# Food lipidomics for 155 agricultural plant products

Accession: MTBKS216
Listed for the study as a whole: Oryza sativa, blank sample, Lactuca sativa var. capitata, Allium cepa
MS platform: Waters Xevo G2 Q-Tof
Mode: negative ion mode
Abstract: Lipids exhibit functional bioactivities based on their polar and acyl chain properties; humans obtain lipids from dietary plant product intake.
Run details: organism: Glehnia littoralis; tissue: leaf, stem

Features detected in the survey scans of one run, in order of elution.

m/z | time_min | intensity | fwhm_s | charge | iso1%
320.716 | 11.82 | 5.7e2 | 6 | - | -
261.894 | 11.82 | 2.3e2 | 3 | - | -
107.023 | 11.82 | 2.2e2 | 2 | - | -
221.844 | 11.83 | 3.0e2 | 3 | - | -
116.023 | 11.83 | 1.9e2 | 1 | - | -
101.932 | 11.83 | 4.4e2 | 2 | - | -
109.043 | 11.83 | 6.7e2 | 2 | - | -
199.804 | 11.83 | 3.1e2 | 4 | - | -
139.005 | 11.83 | 2.4e2 | 2 | - | -
122.036 | 11.83 | 2.3e2 | 3 | - | -
324.715 | 11.84 | 2.4e2 | 4 | - | -
319.228 | 11.84 | 2.3e2 | 3 | - | -
231.938 | 11.84 | 1.9e2 | 2 | - | -
299.202 | 11.84 | 8.5e2 | 4 | - | -
142.883 | 11.84 | 6.6e2 | 3 | - | -
197.808 | 11.84 | 4.6e2 | 3 | - | -
121.037 | 11.84 | 2.0e2 | 2 | - | -
137.033 | 11.85 | 2.3e2 | 1 | - | -
119.949 | 11.85 | 1.9e2 | 2 | - | -
148.050 | 11.85 | 2.5e2 | 4 | - | -
671.464 | 11.87 | 6.2e2 | 5 | - | -
195.812 | 11.87 | 6.0e2 | 5 | - | -
322.716 | 11.87 | 4.8e2 | 5 | - | -
199.806 | 11.87 | 3.6e2 | 3 | - | -
669.458 | 11.88 | 2.0e2 | 2 | - | -
937.541 | 11.88 | 2.5e2 | 2 | - | -
938.546 | 11.89 | 3.8e2 | 1 | - | -
144.924 | 11.89 | 2.4e2 | 4 | - | -
123.056 | 11.89 | 2.3e2 | 3 | - | -
106.041 | 11.90 | 2.8e2 | 2 | - | -
136.051 | 11.90 | 2.0e2 | 1 | - | -
695.467 | 11.90 | 3.7e2 | 1 | 1 | 65
318.712 | 11.91 | 2.2e2 | 2 | - | -
299.198 | 11.91 | 7.3e2 | 1 | - | -
261.890 | 11.91 | 2.6e2 | 2 | - | -
160.842 | 11.91 | 2.5e2 | 1 | - | -
672.468 | 11.92 | 4.2e2 | 1 | - | -
112.998 | 11.92 | 2.5e2 | 1 | - | -
187.943 | 11.93 | 2.5e2 | 1 | - | -
146.966 | 11.93 | 4.8e2 | 5 | - | -
671.472 | 11.93 | 4.6e2 | 4 | - | -
324.710 | 11.93 | 4.0e2 | 2 | - | -
199.805 | 11.93 | 5.4e2 | 2 | - | -
231.931 | 11.93 | 2.6e2 | 1 | - | -
146.962 | 11.94 | 5.7e2 | 2 | - | -
255.828 | 11.94 | 3.1e2 | 2 | - | -
937.535 | 11.95 | 2.0e2 | 2 | - | -
219.848 | 11.95 | 6.9e2 | 3 | - | -
320.717 | 11.95 | 6.0e2 | 4 | - | -
142.885 | 11.95 | 3.4e2 | 2 | - | -
226.891 | 11.95 | 2.3e2 | 2 | - | -
299.198 | 11.96 | 7.3e2 | 4 | - | -
144.882 | 11.97 | 4.9e2 | 4 | - | -
697.479 | 11.97 | 2.4e2 | 3 | - | -
673.474 | 11.97 | 2.2e2 | 5 | - | -
937.521 | 11.97 | 2.6e2 | 2 | - | -
300.205 | 11.98 | 2.0e2 | 1 | - | -
139.010 | 11.98 | 2.0e2 | 2 | - | -
146.964 | 11.98 | 3.7e2 | 1 | - | -
221.846 | 11.98 | 4.0e2 | 3 | - | -
695.474 | 11.98 | 2.6e2 | 2 | - | -
106.044 | 11.99 | 5.8e2 | 1 | - | -
231.933 | 11.99 | 2.0e2 | 2 | - | -
195.807 | 11.99 | 3.2e2 | 2 | - | -
261.893 | 11.99 | 3.0e2 | 2 | - | -
357.874 | 12.00 | 3.8e2 | 2 | - | -
344.191 | 12.00 | 3.4e2 | 3 | - | -
159.975 | 12.00 | 2.1e2 | 2 | - | -
221.841 | 12.02 | 3.4e2 | 2 | - | -
146.967 | 12.02 | 6.3e2 | 2 | - | -
255.823 | 12.02 | 3.3e2 | 2 | - | -
199.806 | 12.03 | 4.2e2 | 1 | - | -
673.466 | 12.03 | 2.4e2 | 2 | - | -
134.033 | 12.03 | 2.2e2 | 3 | - | -
299.203 | 12.03 | 6.8e2 | 4 | - | -
219.847 | 12.03 | 5.7e2 | 3 | - | -
123.055 | 12.03 | 2.5e2 | 2 | - | -
299.865 | 12.04 | 3.1e2 | 2 | - | -
324.716 | 12.04 | 3.0e2 | 2 | - | -
195.810 | 12.04 | 7.3e2 | 2 | - | -
286.755 | 12.04 | 3.1e2 | 2 | - | -
107.025 | 12.04 | 2.4e2 | 2 | - | -
159.977 | 12.05 | 2.9e2 | 2 | - | -
101.935 | 12.05 | 2.0e2 | 1 | - | -
144.880 | 12.05 | 5.3e2 | 5 | - | -
187.936 | 12.05 | 2.0e2 | 2 | - | -
430.635 | 12.05 | 2.0e2 | 5 | - | -
219.843 | 12.06 | 6.7e2 | 2 | - | -
182.839 | 12.06 | 2.4e2 | 2 | - | -
695.465 | 12.07 | 6.3e2 | 1 | - | -
133.039 | 12.07 | 2.3e2 | 2 | - | -
116.027 | 12.07 | 4.0e2 | 2 | - | -
672.478 | 12.07 | 2.4e2 | 2 | - | -
231.927 | 12.08 | 3.9e2 | 1 | - | -
299.196 | 12.09 | 6.9e2 | 3 | - | -
199.802 | 12.09 | 3.9e2 | 3 | - | -
130.045 | 12.09 | 2.7e2 | 1 | - | -
324.707 | 12.10 | 3.0e2 | 5 | - | -
125.034 | 12.10 | 3.8e2 | 1 | - | -
245.944 | 12.11 | 2.9e2 | 2 | - | -
137.035 | 12.11 | 1.9e2 | 3 | - | -
187.940 | 12.12 | 2.8e2 | 2 | - | -
671.468 | 12.12 | 7.8e2 | 4 | - | -
322.714 | 12.12 | 6.2e2 | 2 | - | -
101.932 | 12.13 | 2.3e2 | 3 | - | -
123.019 | 12.13 | 2.2e2 | 3 | - | -
219.850 | 12.13 | 6.0e2 | 2 | - | -
320.714 | 12.13 | 4.2e2 | 3 | - | -
119.949 | 12.13 | 2.2e2 | 2 | - | -
300.206 | 12.14 | 2.1e2 | 2 | - | -
127.051 | 12.15 | 3.7e2 | 2 | - | -
159.976 | 12.17 | 2.4e2 | 2 | - | -
124.050 | 12.17 | 2.1e2 | 2 | - | -
671.457 | 12.17 | 7.7e2 | 4 | - | -
199.808 | 12.18 | 3.5e2 | 2 | - | -
106.039 | 12.18 | 3.5e2 | 4 | - | -
697.482 | 12.18 | 3.0e2 | 1 | - | -
142.881 | 12.18 | 3.0e2 | 2 | - | -
288.750 | 12.18 | 2.1e2 | 2 | - | -
134.040 | 12.18 | 3.5e2 | 2 | - | -
160.845 | 12.18 | 2.1e2 | 1 | - | -
221.841 | 12.19 | 4.5e2 | 4 | - | -
195.810 | 12.19 | 8.6e2 | 2 | - | -
319.219 | 12.19 | 3.4e2 | 2 | - | -
139.005 | 12.19 | 2.6e2 | 2 | - | -
197.806 | 12.20 | 8.3e2 | 4 | - | -
144.879 | 12.20 | 5.5e2 | 4 | - | -
695.458 | 12.20 | 3.7e2 | 3 | - | -
148.050 | 12.20 | 2.7e2 | 2 | - | -
492.109 | 12.21 | 2.7e2 | 2 | - | -
138.022 | 12.21 | 2.2e2 | 3 | - | -
101.935 | 12.21 | 3.4e2 | 3 | - | -
119.947 | 12.21 | 2.8e2 | 4 | - | -
159.974 | 12.21 | 2.1e2 | 4 | - | -
162.892 | 12.21 | 2.7e2 | 2 | - | -
182.835 | 12.22 | 2.7e2 | 2 | - | -
221.847 | 12.23 | 3.2e2 | 2 | - | -
243.949 | 12.23 | 2.1e2 | 2 | - | -
318.721 | 12.23 | 3.6e2 | 4 | - | -
245.956 | 12.23 | 1.8e2 | 2 | - | -
144.883 | 12.25 | 6.9e2 | 3 | - | -
123.057 | 12.25 | 2.5e2 | 4 | - | -
324.713 | 12.25 | 2.4e2 | 5 | - | -
322.710 | 12.25 | 6.1e2 | 6 | - | -
137.008 | 12.25 | 4.6e2 | 1 | - | -
204.934 | 12.25 | 3.7e2 | 2 | - | -
187.942 | 12.26 | 4.5e2 | 2 | - | -
107.028 | 12.26 | 2.5e2 | 3 | - | -
257.817 | 12.27 | 4.0e2 | 1 | - | -
164.894 | 12.27 | 3.4e2 | 2 | - | -
101.935 | 12.27 | 3.4e2 | 4 | - | -
221.846 | 12.27 | 3.0e2 | 1 | - | -
134.033 | 12.27 | 1.8e2 | 2 | - | -
127.053 | 12.27 | 1.8e2 | 2 | - | -
319.227 | 12.28 | 3.6e2 | 2 | - | -
322.717 | 12.28 | 5.8e2 | 2 | - | -
485.289 | 12.28 | 2.5e2 | 2 | - | -
157.934 | 12.28 | 2.0e2 | 3 | - | -
199.802 | 12.28 | 2.0e2 | 3 | - | -
106.039 | 12.29 | 1.9e2 | 2 | - | -
697.479 | 12.30 | 4.7e2 | 1 | - | -
146.966 | 12.30 | 4.9e2 | 6 | - | -
148.052 | 12.30 | 3.8e2 | 2 | - | -
110.038 | 12.30 | 1.9e2 | 3 | - | -
136.055 | 12.31 | 1.9e2 | 2 | - | -
672.467 | 12.31 | 3.8e2 | 1 | - | -
134.037 | 12.31 | 2.8e2 | 1 | - | -
182.839 | 12.31 | 2.4e2 | 3 | - | -
485.289 | 12.31 | 2.2e2 | 1 | - | -
124.050 | 12.32 | 3.8e2 | 3 | - | -
696.468 | 12.32 | 2.4e2 | 2 | - | -
182.856 | 12.32 | 2.0e2 | 2 | - | -
293.181 | 12.32 | 2.0e2 | 1 | - | -
195.814 | 12.32 | 7.9e2 | 1 | - | -
695.466 | 12.33 | 5.0e2 | 2 | - | -
219.846 | 12.33 | 4.5e2 | 6 | - | -
255.823 | 12.33 | 2.8e2 | 2 | - | -
221.842 | 12.33 | 3.9e2 | 6 | - | -
142.881 | 12.34 | 4.9e2 | 2 | - | -
322.710 | 12.34 | 6.1e2 | 2 | - | -
158.975 | 12.35 | 7.8e2 | 3 | - | -
187.940 | 12.35 | 2.6e2 | 3 | - | -
123.057 | 12.35 | 3.2e2 | 1 | - | -
672.473 | 12.35 | 3.1e2 | 2 | - | -
300.206 | 12.36 | 2.6e2 | 2 | - | -
324.717 | 12.36 | 3.5e2 | 1 | - | -
695.454 | 12.36 | 3.4e2 | 2 | - | -
160.048 | 12.37 | 1.9e2 | 2 | - | -
673.480 | 12.37 | 2.2e2 | 7 | - | -
119.944 | 12.38 | 1.8e2 | 2 | - | -
146.967 | 12.38 | 4.4e2 | 2 | - | -
182.835 | 12.39 | 2.6e2 | 2 | - | -
159.893 | 12.39 | 2.0e2 | 2 | - | -
146.964 | 12.40 | 6.7e2 | 3 | - | -
494.106 | 12.40 | 2.2e2 | 4 | - | -
255.820 | 12.41 | 4.7e2 | 1 | - | -
195.812 | 12.41 | 5.9e2 | 7 | - | -
159.898 | 12.41 | 2.9e2 | 2 | - | -
145.054 | 12.41 | 2.2e2 | 2 | - | -
139.005 | 12.41 | 2.1e2 | 2 | - | -
